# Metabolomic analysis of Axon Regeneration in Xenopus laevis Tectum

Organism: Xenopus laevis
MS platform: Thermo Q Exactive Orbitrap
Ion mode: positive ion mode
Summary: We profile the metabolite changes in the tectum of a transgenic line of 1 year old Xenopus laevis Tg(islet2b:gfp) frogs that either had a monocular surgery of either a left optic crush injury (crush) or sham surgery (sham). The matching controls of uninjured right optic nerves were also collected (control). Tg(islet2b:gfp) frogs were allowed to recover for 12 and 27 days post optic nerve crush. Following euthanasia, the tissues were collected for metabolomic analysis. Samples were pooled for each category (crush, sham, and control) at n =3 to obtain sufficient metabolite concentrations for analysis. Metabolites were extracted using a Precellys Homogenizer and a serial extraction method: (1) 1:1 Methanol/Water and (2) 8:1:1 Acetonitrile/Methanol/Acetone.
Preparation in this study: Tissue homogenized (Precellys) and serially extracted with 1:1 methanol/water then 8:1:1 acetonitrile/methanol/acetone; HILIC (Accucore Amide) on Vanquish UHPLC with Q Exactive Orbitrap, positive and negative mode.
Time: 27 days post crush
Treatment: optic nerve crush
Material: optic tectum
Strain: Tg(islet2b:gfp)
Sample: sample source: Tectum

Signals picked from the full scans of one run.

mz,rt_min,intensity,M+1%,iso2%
359.221,2.45,6.4e5,-,-
119.118,2.45,6.3e5,-,-
368.351,2.45,6.3e5,-,-
541.260,2.45,6.2e5,-,-
233.078,2.45,6.1e5,-,-
302.283,2.45,6.0e5,-,-
251.184,2.45,6.0e5,-,-
571.298,2.45,5.9e5,-,-
449.285,2.45,5.7e5,-,-
611.373,2.45,5.6e5,-,-
146.980,2.45,5.5e5,-,-
119.085,2.45,5.3e5,-,-
472.361,2.45,5.2e5,-,-
172.169,2.45,5.2e5,-,-
155.144,2.45,5.1e5,-,-
465.259,2.45,5.0e5,-,-
90.977,2.45,5.0e5,-,-
301.204,2.45,4.9e5,-,-
101.107,2.45,4.9e5,-,-
200.200,2.45,4.8e5,-,-
589.269,2.45,4.7e5,-,-
371.091,2.45,4.7e5,-,-
97.076,2.45,4.7e5,-,-
393.284,2.45,4.5e5,-,-
483.246,2.45,4.5e5,-,-
463.351,2.45,4.4e5,-,-
421.315,2.45,4.3e5,-,-
137.065,2.45,4.3e5,-,-
228.231,2.45,4.2e5,-,-
581.364,2.45,4.2e5,-,-
699.425,2.45,4.1e5,-,-
133.076,2.45,4.1e5,-,-
272.294,2.45,4.1e5,-,-
255.156,2.45,3.9e5,-,-
499.220,2.45,3.9e5,-,-
629.312,2.45,3.8e5,-,-
254.283,2.45,3.7e5,-,-
160.133,2.45,3.7e5,-,-
214.216,2.45,3.7e5,-,-
91.053,2.45,3.6e5,-,-
94.065,2.45,3.5e5,-,-
328.319,2.45,3.5e5,-,-
334.286,2.45,3.4e5,-,-
294.278,2.45,3.4e5,-,-
116.143,2.45,3.2e5,-,-
516.387,2.45,3.1e5,-,-
570.455,2.45,3.1e5,-,-
569.312,2.45,3.1e5,-,-
405.052,2.45,3.0e5,-,-
202.179,2.45,2.9e5,-,-
188.164,2.45,2.9e5,-,-
122.096,2.45,2.8e5,-,-
144.138,2.45,2.7e5,-,-
316.320,2.45,2.7e5,-,-
556.440,2.45,2.6e5,-,-
140.068,2.45,2.6e5,-,-
289.140,2.45,2.6e5,-,-
108.081,2.45,2.5e5,-,-
398.240,2.45,2.5e5,-,-
303.140,2.45,2.5e5,-,-
342.262,2.45,2.4e5,-,-
659.350,2.45,2.4e5,-,-
449.347,2.45,2.3e5,-,-
569.343,2.45,2.3e5,-,-
141.102,2.45,2.2e5,-,-
162.127,2.45,2.2e5,-,-
150.127,2.45,2.2e5,-,-
613.369,2.45,2.1e5,-,-
761.389,2.45,2.1e5,-,-
394.322,2.45,2.0e5,-,-
439.220,2.45,2.0e5,-,-
218.107,2.45,1.9e5,-,-
424.361,2.45,1.9e5,-,-
507.326,2.45,1.9e5,-,-
807.402,2.45,1.8e5,-,-
389.249,2.45,1.8e5,-,-
474.289,2.45,1.7e5,-,-
538.341,2.45,1.6e5,-,-
703.376,2.45,1.6e5,-,-
713.442,2.45,1.4e5,-,-
498.398,2.45,1.4e5,-,-
566.343,2.51,1.7e6,31,31
520.331,2.51,1.6e6,26,-
610.369,2.51,1.6e6,-,-
488.356,2.51,1.6e6,26,-
139.123,2.51,1.6e6,-,-
462.348,2.51,1.5e6,-,-
664.460,2.51,1.5e6,35,-
328.231,2.51,1.4e6,-,-
564.357,2.51,1.2e6,31,-
374.340,2.51,1.2e6,24,-
240.179,2.51,1.2e6,-,-
81.045,2.51,1.2e6,-,-
698.421,2.51,1.1e6,-,-
130.159,2.51,9.9e5,-,-
208.117,2.51,9.7e5,-,-
308.242,2.51,9.5e5,-,-
608.383,2.51,8.6e5,-,-
215.125,2.51,8.5e5,-,-
212.148,2.51,8.4e5,-,-
